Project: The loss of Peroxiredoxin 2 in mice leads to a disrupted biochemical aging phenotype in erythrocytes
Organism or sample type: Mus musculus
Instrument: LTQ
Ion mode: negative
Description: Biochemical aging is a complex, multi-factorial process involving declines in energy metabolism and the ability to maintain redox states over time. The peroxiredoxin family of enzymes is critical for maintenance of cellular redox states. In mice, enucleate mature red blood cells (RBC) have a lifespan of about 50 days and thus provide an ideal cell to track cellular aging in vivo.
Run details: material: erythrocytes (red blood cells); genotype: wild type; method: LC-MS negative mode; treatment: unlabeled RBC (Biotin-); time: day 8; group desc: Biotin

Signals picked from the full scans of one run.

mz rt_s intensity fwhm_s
608.4 41 1.7e4 4
426.9 41 1.7e4 4
580.5 41 1.7e4 3
638.5 41 1.6e4 4
419.7 41 1.6e4 1
536.1 41 1.6e4 2
624.2 41 1.5e4 4
574.1 41 1.5e4 5
414.7 41 1.5e4 3
320.8 41 1.5e4 3
681.5 41 1.5e4 4
443.6 41 1.5e4 4
342.9 41 1.4e4 4
531.0 41 1.4e4 6
607.6 41 1.4e4 5
145.0 41 4.7e5 5
161.0 41 3.1e5 5
244.8 41 2.3e5 4
125.1 41 1.4e5 3
305.1 41 1.2e5 2
260.8 41 9.0e4 4
301.6 41 8.2e4 2
366.6 41 7.0e4 2
266.8 41 6.7e4 3
350.7 41 6.2e4 2
305.9 41 5.3e4 2
450.5 41 4.8e4 3
127.1 41 4.2e4 3
466.5 41 4.1e4 3
382.7 41 3.8e4 3
472.4 41 3.3e4 3
388.8 41 3.2e4 3
428.4 41 3.1e4 3
566.1 41 2.9e4 3
671.1 41 2.8e4 3
572.4 41 2.8e4 3
488.5 41 2.8e4 3
334.5 41 2.8e4 2
626.2 41 2.7e4 3
404.7 41 2.7e4 2
360.7 41 2.6e4 5
147.1 41 2.4e4 3
408.5 41 2.3e4 5
650.2 41 2.3e4 3
468.5 41 2.3e4 2
549.4 41 2.3e4 4
471.8 41 2.2e4 4
527.4 41 2.2e4 3
442.7 41 2.2e4 2
555.8 41 2.1e4 4
506.7 41 2.1e4 3
504.5 41 2.0e4 3
548.6 41 2.0e4 3
480.6 41 2.0e4 3
484.8 41 2.0e4 4
412.7 41 2.0e4 4
640.4 41 1.9e4 3
661.8 41 1.9e4 3
478.5 41 1.9e4 3
445.7 41 1.9e4 3
588.3 41 1.8e4 3
596.1 41 1.8e4 5
409.7 41 1.8e4 3
666.4 41 1.8e4 4
366.0 41 1.8e4 2
490.9 41 1.8e4 5
420.5 41 1.8e4 4
577.6 41 1.8e4 4
541.3 41 1.7e4 4
568.0 41 1.7e4 3
457.8 41 1.7e4 2
542.4 41 1.7e4 2
677.3 41 1.7e4 3
523.5 41 1.6e4 4
647.1 41 1.6e4 4
529.6 41 1.6e4 4
757.7 41 1.6e4 4
621.3 41 1.6e4 3
582.6 41 1.6e4 3
538.8 41 1.5e4 3
262.8 41 1.5e4 4
634.6 41 1.5e4 5
561.0 41 1.5e4 4
697.5 41 1.5e4 6
416.9 41 1.5e4 4
477.6 41 1.5e4 3
511.2 41 1.5e4 3
536.7 41 1.4e4 3
772.6 41 1.4e4 3
475.6 41 1.4e4 4
598.3 41 1.4e4 4
559.5 41 1.4e4 4
508.5 41 1.4e4 3
782.4 41 1.4e4 5
499.7 41 1.4e4 4
173.0 42 7.7e4 3
604.3 42 4.4e4 3
272.8 42 3.7e4 3
129.1 42 3.3e4 4
282.8 42 3.3e4 3
605.3 42 2.9e4 2
256.8 42 2.8e4 4
591.5 42 2.8e4 4
572.0 42 2.6e4 5
447.8 42 2.3e4 1
497.7 42 2.2e4 2
656.0 42 2.1e4 4
512.1 42 2.1e4 4
532.8 42 2.1e4 3
530.4 42 2.0e4 4
642.1 42 2.0e4 5
570.6 42 2.0e4 3
492.6 42 2.0e4 2
636.5 42 1.9e4 3
553.7 42 1.9e4 4
547.6 42 1.8e4 5
510.1 42 1.8e4 5
581.8 42 1.8e4 4
503.8 42 1.8e4 4
552.1 42 1.8e4 2
726.2 42 1.7e4 3
653.6 42 1.7e4 4
593.8 42 1.7e4 2
288.9 42 1.7e4 3
482.3 42 1.7e4 3
483.5 42 1.7e4 3
609.7 42 1.7e4 4
427.7 42 1.6e4 4
481.7 42 1.6e4 4
686.3 42 1.4e4 4
430.9 42 1.4e4 5
528.1 42 1.4e4 5
150.9 42 7.6e5 3
135.0 42 2.0e5 4
179.1 42 1.6e5 2
106.5 42 6.2e4 3
189.0 42 4.9e4 3
453.7 42 3.8e4 4
122.2 42 3.4e4 8
163.0 42 3.4e4 5
469.7 42 3.4e4 4
298.0 42 2.6e4 4
840.3 42 2.4e4 3
491.6 42 2.4e4 5
564.9 42 2.3e4 2
183.2 42 2.2e4 3
516.2 42 2.0e4 5
655.5 42 2.0e4 3
569.3 42 1.8e4 3
503.3 42 1.8e4 3
407.7 42 1.8e4 4
669.3 42 1.8e4 3
556.8 42 1.8e4 5
684.5 42 1.7e4 4
323.9 42 1.7e4 4
755.3 42 1.6e4 4
537.8 42 1.6e4 4
558.3 42 1.6e4 3
664.5 42 1.5e4 3
753.5 42 1.5e4 4
706.9 42 1.5e4 3
578.5 42 1.4e4 4
786.8 42 1.4e4 4
718.4 42 1.4e4 4
825.4 42 1.4e4 3
186.1 43 1.0e6 3
185.3 43 2.3e5 2
107.0 43 1.6e5 16
232.1 43 1.5e5 2
285.9 43 1.2e5 3
276.1 43 9.4e4 3
373.0 43 7.5e4 3
269.2 43 6.0e4 4
369.8 43 4.5e4 3
395.1 43 3.7e4 4
410.0 43 3.1e4 3
372.1 43 2.8e4 3
313.9 43 2.4e4 3
432.9 43 2.1e4 3
331.8 43 2.0e4 3
275.1 43 1.9e4 3
600.3 43 1.7e4 3
698.8 43 1.7e4 4
406.8 43 1.6e4 3
455.9 43 1.6e4 4
793.8 43 1.6e4 3
622.6 43 1.6e4 5
617.9 43 1.4e4 3
678.4 43 1.4e4 5
597.0 43 1.4e4 3
270.0 43 1.3e5 3
222.1 43 8.7e4 3
411.0 43 6.2e4 3
353.8 43 3.8e4 3
494.8 43 3.8e4 2
267.9 43 3.8e4 4
124.1 43 3.7e4 5
229.9 43 3.4e4 4
284.8 43 3.0e4 4
470.7 43 2.9e4 4
224.1 43 2.7e4 3
252.0 43 2.5e4 3
391.8 43 2.2e4 4
590.5 43 1.8e4 3
254.1 43 1.7e4 3
679.8 43 1.6e4 4
856.0 43 1.5e4 4
319.6 43 1.5e4 8
507.7 43 1.5e4 5
853.2 43 1.5e4 3
291.1 43 1.4e4 6
804.8 43 1.4e4 3
285.2 43 3.8e4 3
385.8 43 3.2e4 4
292.0 43 2.7e4 4
260.1 43 2.7e4 2
178.2 43 2.4e4 3
149.1 43 2.4e4 7
510.9 43 2.0e4 1
452.9 43 2.0e4 5
167.2 43 1.9e4 3
635.7 43 1.7e4 2
105.1 43 1.6e4 18
429.7 43 1.6e4 4
485.6 43 1.6e4 3
801.8 43 1.6e4 3
162.1 43 1.5e4 5
567.6 43 1.5e4 2
738.6 43 1.4e4 5
434.7 43 1.4e4 2
352.9 43 1.4e4 6
569.8 43 1.4e4 3
513.9 43 1.4e4 6
394.0 43 1.4e4 6
369.0 44 2.4e4 3
184.3 44 2.2e4 5
128.2 44 2.5e4 3
328.1 46 4.7e4 3
341.7 46 2.3e4 3
130.2 46 2.1e4 3
154.1 46 2.0e4 3
306.1 46 7.4e5 3
150.3 46 6.8e4 3
344.1 46 5.2e4 3
355.0 46 3.5e4 3
612.8 46 2.5e4 2
152.8 46 2.1e4 4
207.9 47 3.4e4 3
106.5 47 2.5e4 3
409.1 47 2.5e4 2
225.9 47 1.5e4 4
346.1 48 3.6e4 3
228.0 49 1.9e5 3
457.1 49 2.4e4 3
311.9 49 1.7e4 2
317.6 49 1.5e4 19
264.0 50 1.4e4 3
113.1 50 1.5e4 4
263.8 57 1.2e5 2
151.1 67 3.3e5 3
150.3 69 1.7e4 6
168.1 73 6.9e4 2
455.0 73 6.3e4 2
135.1 75 2.9e4 2
661.8 79 5.4e5 2
218.1 84 8.4e4 2
133.2 84 7.6e5 2
194.8 84 3.4e4 2
179.0 84 1.7e4 2
138.1 92 4.1e4 2
121.1 103 4.7e4 28
435.0 108 4.3e4 2
240.1 113 1.4e4 2
172.1 114 5.0e5 2
171.4 114 6.2e4 2
233.8 114 2.0e4 2
435.0 116 2.0e4 2
443.0 125 1.5e4 2
208.2 129 1.8e6 2
417.1 129 2.3e5 2
416.3 129 8.8e4 3
254.0 129 4.8e4 2
625.7 129 4.4e4 2
359.1 134 2.0e4 2
115.2 153 1.6e4 9
122.9 159 1.2e5 229
213.1 172 2.9e4 3
274.8 172 1.9e4 2
200.1 174 7.7e5 2
259.7 174 8.7e4 2
198.1 174 2.4e6 2
396.7 174 1.3e5 2
398.8 174 7.4e4 2
243.8 174 3.3e4 2
259.0 174 2.9e4 1
106.5 174 1.6e4 13
233.9 174 1.5e4 2
242.0 188 3.9e5 2
244.0 188 3.7e5 2
303.6 188 1.6e4 2
488.7 188 1.5e4 2
486.7 188 3.4e4 2
484.6 188 1.9e4 2
305.6 188 1.4e4 2
462.1 189 1.4e4 2
106.4 215 1.6e4 4
143.2 220 2.3e4 3
281.2 229 1.4e4 2
106.5 235 1.8e4 4
150.1 238 1.4e4 3
106.5 239 2.4e4 15
219.8 243 1.4e4 2
158.3 244 3.7e6 2
157.4 244 5.4e5 2
204.1 244 2.3e4 2
219.2 244 1.5e4 2
156.5 244 5.4e4 3
143.2 247 1.4e5 2
664.3 247 2.4e4 2
512.2 263 9.9e4 2
228.9 263 2.3e4 7
347.9 267 6.8e4 2
361.8 267 1.5e4 2
106.4 272 2.7e4 21
157.2 277 7.8e4 2
211.1 277 2.1e4 3
293.1 279 2.4e5 2
243.2 281 3.2e5 2
375.0 283 2.1e4 2
145.0 285 5.1e4 127
305.1 285 3.2e4 2
424.8 288 4.8e4 2
362.8 288 2.1e4 2
311.1 289 2.4e4 2
299.3 291 1.4e4 3
313.1 291 4.8e4 2
106.3 295 3.1e4 3
190.3 296 6.3e6 2
189.5 296 1.6e6 2
188.5 296 1.4e5 2
236.1 296 3.1e4 2
381.2 296 2.6e4 2
235.3 296 1.6e4 2
187.4 296 2.0e4 2
380.4 296 1.5e4 2
257.2 296 1.4e4 2
171.2 297 5.5e4 2
645.1 301 3.1e4 2
339.2 301 1.7e4 2
474.7 301 6.0e4 2
412.9 301 2.6e4 2
257.2 303 1.7e4 2
211.2 304 1.8e4 2
407.4 304 1.8e4 2
447.2 304 1.4e4 3
271.2 304 5.9e4 2
279.2 304 2.9e4 2
291.9 304 2.5e4 2
330.2 304 2.0e4 1
339.2 305 5.8e4 2
269.2 306 2.6e4 2
377.8 306 2.1e4 5
330.7 306 1.7e4 2
377.7 306 3.2e4 4
341.2 306 2.6e4 3
316.2 306 1.4e4 4
277.2 307 2.6e5 2
353.3 308 1.9e4 2
249.2 308 2.1e5 2
310.9 308 1.7e5 1
310.3 308 4.2e4 3
149.2 308 3.2e4 3
194.1 308 2.7e4 2
742.2 309 4.1e4 2
389.8 309 2.1e4 2
375.9 309 1.7e4 2
317.4 310 6.4e4 3
362.8 310 1.4e4 2
367.2 310 5.8e4 3
378.5 310 1.9e4 2
266.4 310 1.7e4 2
726.3 310 1.7e4 3
290.2 311 2.5e4 1
463.6 312 2.6e4 2
402.2 312 2.2e4 3
241.2 312 1.4e4 3
381.3 313 2.2e5 3
222.4 313 2.8e4 2
399.1 313 1.5e4 2
398.2 313 1.4e4 2
199.2 313 3.4e5 1
330.6 313 2.8e4 5
646.0 314 8.3e4 1
632.1 314 1.5e4 2
295.3 314 1.4e4 4
235.2 314 1.4e4 3
455.5 315 6.1e4 1
269.4 315 3.4e4 3
444.2 315 1.6e4 1
456.5 315 4.3e5 2
